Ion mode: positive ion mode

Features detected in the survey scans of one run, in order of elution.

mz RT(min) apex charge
530.475 15.54 1.6e1 -
740.708 15.54 1.0e1 -
618.598 15.55 4.6e1 -
650.660 15.55 3.1e1 -
520.492 15.55 3.1e1 -
577.561 15.55 2.6e1 -
661.654 15.55 2.0e1 -
483.470 15.55 1.6e1 -
523.504 15.55 1.5e1 -
698.652 15.55 1.5e1 -
241.889 15.56 3.1e1 -
614.566 15.56 3.0e1 -
642.607 15.56 2.3e1 -
692.688 15.56 2.2e1 -
484.494 15.56 1.9e1 -
682.636 15.56 1.8e1 -
163.996 15.56 1.4e1 -
102.127 15.56 1.3e1 -
714.679 15.56 1.2e1 -
526.539 15.57 3.8e1 -
542.570 15.57 2.5e1 -
690.684 15.57 2.4e1 -
532.499 15.57 2.3e1 -
561.523 15.57 1.8e1 -
570.616 15.57 1.7e1 -
534.505 15.58 3.8e1 -
680.709 15.58 2.2e1 -
678.681 15.58 2.0e1 -
645.629 15.58 1.6e1 -
301.151 15.58 1.3e1 -
156.990 15.58 1.3e1 -
244.890 15.58 1.2e1 -
485.488 15.58 1.0e1 -
284.909 15.58 2.7e1 -
617.436 15.58 2.5e1 -
678.698 15.58 2.1e1 -
544.482 15.58 2.1e1 -
313.912 15.58 1.5e1 -
601.562 15.58 1.4e1 -
502.448 15.58 9.3e0 -
627.564 15.58 8.9e0 -
660.650 15.59 3.3e1 -
482.468 15.59 2.5e1 -
670.640 15.59 2.3e1 -
619.599 15.59 2.0e1 -
103.959 15.59 1.8e1 -
117.963 15.59 1.5e1 -
673.645 15.59 1.4e1 -
748.717 15.59 1.0e1 -
644.608 15.60 3.5e1 1
498.513 15.60 3.0e1 -
532.488 15.60 2.7e1 -
591.576 15.60 2.7e1 -
647.632 15.60 2.2e1 -
453.783 15.60 2.0e1 -
495.461 15.60 1.5e1 -
505.447 15.60 1.1e1 -
476.422 15.60 1.0e1 -
616.593 15.61 4.1e1 -
510.502 15.61 3.8e1 -
115.970 15.61 3.6e1 -
555.571 15.61 2.4e1 -
468.460 15.61 2.0e1 -
686.666 15.61 2.0e1 -
441.301 15.61 1.9e1 -
716.706 15.61 1.6e1 -
102.091 15.61 1.3e1 -
102.131 15.61 1.3e1 -
668.614 15.61 1.3e1 -
243.888 15.62 4.5e1 -
650.671 15.62 3.6e1 -
630.608 15.62 2.8e1 -
525.525 15.62 2.5e1 -
690.705 15.62 2.4e1 -
637.651 15.62 2.3e1 -
535.507 15.62 2.3e1 -
666.692 15.62 2.2e1 -
507.265 15.62 2.1e1 -
575.542 15.62 1.9e1 -
617.584 15.62 1.9e1 -
183.969 15.62 1.4e1 -
700.685 15.62 1.4e1 -
706.732 15.62 1.2e1 -
648.650 15.63 4.6e1 -
496.500 15.63 3.4e1 -
544.492 15.63 2.3e1 -
528.558 15.63 2.1e1 -
629.577 15.63 1.7e1 -
508.494 15.64 3.5e1 -
635.644 15.64 2.4e1 -
494.481 15.64 2.2e1 -
163.991 15.64 1.5e1 -
615.592 15.64 1.2e1 -
207.022 15.64 1.2e1 -
644.621 15.64 4.3e1 -
579.570 15.64 3.8e1 -
101.011 15.64 2.9e1 -
584.611 15.64 2.5e1 -
646.636 15.65 3.8e1 -
600.553 15.65 3.6e1 -
658.643 15.65 2.9e1 -
614.576 15.65 2.9e1 -
672.655 15.65 2.4e1 -
586.535 15.65 2.2e1 -
591.584 15.65 2.0e1 -
547.518 15.65 1.8e1 -
542.572 15.65 1.8e1 -
677.678 15.65 1.6e1 -
587.551 15.65 1.4e1 -
470.478 15.65 1.3e1 -
695.636 15.65 9.0e0 -
551.532 15.66 3.1e1 -
675.672 15.66 2.3e1 -
702.691 15.66 2.2e1 1
686.656 15.66 1.6e1 -
406.333 15.67 4.6e1 -
186.983 15.67 4.4e1 -
565.550 15.67 3.4e1 -
138.981 15.67 2.5e1 -
692.689 15.67 2.1e1 -
704.718 15.67 2.1e1 -
666.708 15.67 2.0e1 -
499.514 15.67 1.4e1 -
407.331 15.67 1.1e1 -
522.507 15.68 4.8e1 -
688.684 15.68 2.8e1 -
586.546 15.68 2.8e1 -
569.587 15.68 2.6e1 -
427.302 15.68 2.4e1 -
572.524 15.68 2.4e1 -
167.985 15.68 1.6e1 -
339.341 15.68 1.3e1 -
301.137 15.68 1.2e1 -
217.107 15.68 1.0e1 -
111.977 15.68 9.1e0 -
618.606 15.69 4.4e1 -
573.402 15.69 3.7e1 -
560.528 15.69 3.6e1 -
581.582 15.69 3.2e1 -
607.606 15.69 3.2e1 -
927.257 15.69 2.5e1 -
583.610 15.69 1.9e1 -
490.436 15.69 1.1e1 -
125.974 15.69 9.3e0 -
546.508 15.69 3.3e1 -
664.677 15.69 3.2e1 -
676.674 15.69 3.0e1 -
628.586 15.69 2.6e1 -
661.654 15.69 2.2e1 -
669.612 15.69 1.1e1 -
496.490 15.70 3.4e1 -
649.647 15.70 3.0e1 -
670.622 15.70 2.7e1 -
507.278 15.70 2.0e1 -
636.646 15.71 4.7e1 -
223.993 15.71 4.4e1 -
644.609 15.71 3.4e1 -
556.583 15.71 2.6e1 -
595.607 15.71 2.4e1 -
549.528 15.71 2.3e1 -
229.141 15.71 2.0e1 -
654.600 15.71 1.6e1 -
113.516 15.71 1.4e1 -
495.477 15.71 1.1e1 -
602.562 15.72 4.7e1 -
537.523 15.72 3.1e1 -
658.627 15.72 2.8e1 -
609.619 15.72 2.8e1 -
623.639 15.72 2.7e1 -
626.656 15.72 1.9e1 -
601.560 15.72 1.8e1 -
720.734 15.72 1.7e1 -
598.540 15.72 1.3e1 -
513.527 15.72 1.2e1 -
105.955 15.72 1.0e1 -
617.591 15.73 2.5e1 -
639.651 15.73 2.3e1 -
514.539 15.73 2.1e1 -
137.967 15.73 1.2e1 -
526.534 15.74 4.0e1 -
494.475 15.74 3.2e1 -
611.627 15.74 2.4e1 -
149.026 15.74 1.0e1 -
618.597 15.75 4.9e1 -
652.679 15.75 2.9e1 -
273.169 15.75 2.2e1 -
648.648 15.75 4.8e1 -
553.556 15.75 3.3e1 -
523.511 15.75 2.3e1 -
584.600 15.75 2.1e1 -
453.787 15.75 1.9e1 -
511.509 15.75 1.8e1 -
632.616 15.76 4.9e1 -
558.512 15.76 3.0e1 -
603.585 15.76 2.1e1 -
675.664 15.76 2.0e1 -
103.958 15.76 2.0e1 -
468.450 15.76 1.5e1 -
632.610 15.77 4.6e1 -
574.541 15.77 3.8e1 -
406.329 15.77 2.8e1 -
586.540 15.77 2.5e1 -
677.669 15.77 2.2e1 -
518.476 15.77 2.0e1 -
245.885 15.77 1.8e1 -
487.380 15.77 1.1e1 -
223.988 15.78 4.2e1 -
614.569 15.78 3.0e1 -
528.549 15.78 2.2e1 -
659.624 15.78 1.8e1 -
584.498 15.78 1.4e1 -
494.813 15.78 1.2e1 -
244.892 15.78 1.0e1 -
397.209 15.79 4.9e1 -
596.616 15.79 4.8e1 -
540.552 15.79 4.6e1 -
660.646 15.79 3.8e1 1
520.490 15.79 3.0e1 -
678.700 15.79 2.0e1 -
354.197 15.79 1.7e1 -
499.512 15.79 1.4e1 -
681.630 15.79 1.0e1 -
646.625 15.80 4.2e1 -
628.584 15.80 3.0e1 -
714.687 15.80 2.3e1 -
527.540 15.80 1.6e1 -
306.889 15.80 1.4e1 -
215.129 15.80 1.4e1 -
529.376 15.80 4.8e1 -
563.536 15.80 2.8e1 -
484.490 15.80 2.2e1 -
927.258 15.80 2.1e1 -
535.503 15.80 2.1e1 -
466.427 15.80 1.2e1 -
573.521 15.80 1.1e1 -
516.464 15.80 1.1e1 -
157.086 15.80 9.1e0 -
616.589 15.81 4.2e1 -
565.557 15.81 3.8e1 -
650.654 15.81 3.7e1 -
569.585 15.81 3.1e1 -
561.521 15.81 2.3e1 -
549.523 15.81 2.2e1 -
575.544 15.81 2.2e1 -
653.670 15.81 1.7e1 -
560.524 15.82 3.4e1 -
676.689 15.82 3.2e1 -
158.966 15.82 2.9e1 -
413.275 15.82 2.8e1 -
547.511 15.82 1.7e1 -
513.522 15.82 1.5e1 -
490.428 15.82 1.2e1 -
105.955 15.82 9.8e0 -
536.529 15.83 4.5e1 -
638.660 15.83 3.9e1 -
619.619 15.83 2.4e1 -
587.545 15.83 1.6e1 -
712.689 15.83 1.5e1 -
186.153 15.83 1.1e1 -
101.507 15.84 1.9e1 -
687.665 15.84 1.8e1 -
682.653 15.84 1.7e1 -
683.643 15.84 1.1e1 -
338.346 15.85 3.4e1 -
532.485 15.85 2.0e1 -
182.193 15.85 1.6e1 -
245.881 15.85 1.6e1 -
101.009 15.85 1.5e1 -
548.527 15.86 4.8e1 -
146.983 15.86 4.3e1 -
567.584 15.86 3.5e1 -
512.528 15.86 3.5e1 -
577.558 15.86 3.1e1 -
494.461 15.86 1.9e1 -
497.490 15.86 1.5e1 -
928.255 15.86 1.4e1 -
265.966 15.86 1.1e1 -
494.828 15.86 1.0e1 -
660.642 15.86 4.1e1 -
520.482 15.86 3.0e1 -
631.608 15.86 2.7e1 -
663.661 15.86 2.5e1 -
273.169 15.86 2.0e1 -
716.199 15.86 1.1e1 -
648.650 15.87 4.7e1 -
574.535 15.87 4.2e1 -
300.904 15.87 1.4e1 -
519.481 15.87 9.1e0 -
510.505 15.88 4.2e1 -
595.611 15.88 3.6e1 -
579.580 15.88 3.3e1 -
558.505 15.88 1.8e1 -
443.334 15.88 1.5e1 -
543.576 15.88 1.1e1 -
602.571 15.89 4.7e1 -
588.557 15.89 4.1e1 -
644.626 15.89 3.4e1 -
621.619 15.89 3.4e1 -
551.540 15.89 2.7e1 -
688.674 15.89 2.4e1 -
494.472 15.89 2.3e1 -
661.655 15.89 2.2e1 -
704.706 15.89 2.2e1 -
492.461 15.89 2.0e1 -
455.306 15.89 1.5e1 -
170.099 15.89 1.3e1 -
499.501 15.89 1.2e1 -
223.989 15.90 4.6e1 -
607.603 15.90 3.2e1 -
680.710 15.90 2.2e1 -
698.642 15.90 1.7e1 -
728.698 15.90 1.4e1 -
545.493 15.90 1.3e1 -
742.713 15.90 1.3e1 -
821.556 15.90 1.3e1 -
399.312 15.90 1.2e1 -
744.722 15.90 1.1e1 -
149.023 15.90 1.0e1 -
610.628 15.91 4.6e1 -
648.642 15.91 4.5e1 -
609.619 15.91 2.9e1 -
243.892 15.91 2.6e1 -
406.326 15.91 2.3e1 -
584.610 15.91 2.0e1 -
165.995 15.91 2.0e1 -
511.522 15.91 1.6e1 -
186.145 15.91 1.2e1 -
559.504 15.91 1.1e1 -
662.661 15.91 4.4e1 -
141.987 15.91 4.1e1 -
512.519 15.91 3.8e1 -
584.497 15.91 1.6e1 -
701.680 15.91 1.3e1 -
596.623 15.92 4.7e1 -
186.982 15.92 4.4e1 -
605.586 15.92 3.7e1 -
647.632 15.92 2.1e1 -
157.082 15.92 1.2e1 -
522.503 15.93 4.3e1 1
593.587 15.93 3.8e1 -
690.691 15.93 3.4e1 -
645.612 15.93 2.7e1 -
615.573 15.93 1.5e1 -
521.495 15.93 1.5e1 -
483.477 15.93 1.2e1 -
573.410 15.93 1.1e1 -
496.487 15.94 3.1e1 -
633.616 15.94 3.0e1 -
649.659 15.94 2.8e1 -
572.526 15.94 2.7e1 -
702.693 15.94 2.4e1 1
589.560 15.94 2.4e1 -
651.672 15.94 2.4e1 -
639.663 15.94 2.4e1 -
442.321 15.94 2.0e1 -
665.681 15.94 1.9e1 -
653.683 15.94 1.8e1 -
685.638 15.94 1.4e1 -
548.516 15.95 4.8e1 -
616.581 15.95 4.6e1 1
510.498 15.95 3.2e1 -
512.513 15.95 2.6e1 -
628.585 15.95 2.6e1 -
704.710 15.95 1.8e1 -
163.996 15.95 1.4e1 -
354.375 15.95 1.2e1 -
614.572 15.96 3.0e1 -
635.637 15.96 2.8e1 -
586.527 15.96 2.3e1 -
383.286 15.96 1.7e1 -
712.697 15.96 1.7e1 -
103.959 15.96 1.6e1 -
560.529 15.97 2.9e1 -
546.496 15.97 2.7e1 -
617.593 15.97 2.4e1 -
523.497 15.97 1.9e1 -
597.623 15.97 1.9e1 -
627.675 15.97 1.7e1 -
487.366 15.97 1.6e1 -
683.641 15.97 1.4e1 -
619.612 15.97 2.9e1 -
537.532 15.97 2.7e1 -
215.128 15.97 2.4e1 -
611.642 15.97 2.1e1 -
140.966 15.97 1.6e1 -
527.527 15.97 1.5e1 -
500.519 15.97 1.2e1 -
678.698 15.98 2.9e1 -
273.174 15.98 2.4e1 -
733.748 15.98 1.4e1 -
490.438 15.98 1.2e1 -
726.718 15.98 1.1e1 -
100.958 15.98 9.1e0 -
186.980 15.99 3.2e1 -
666.693 15.99 3.0e1 -
621.613 15.99 2.7e1 -
583.601 15.99 2.6e1 -
686.662 15.99 2.6e1 -
927.259 15.99 1.8e1 -
535.500 15.99 1.8e1 -
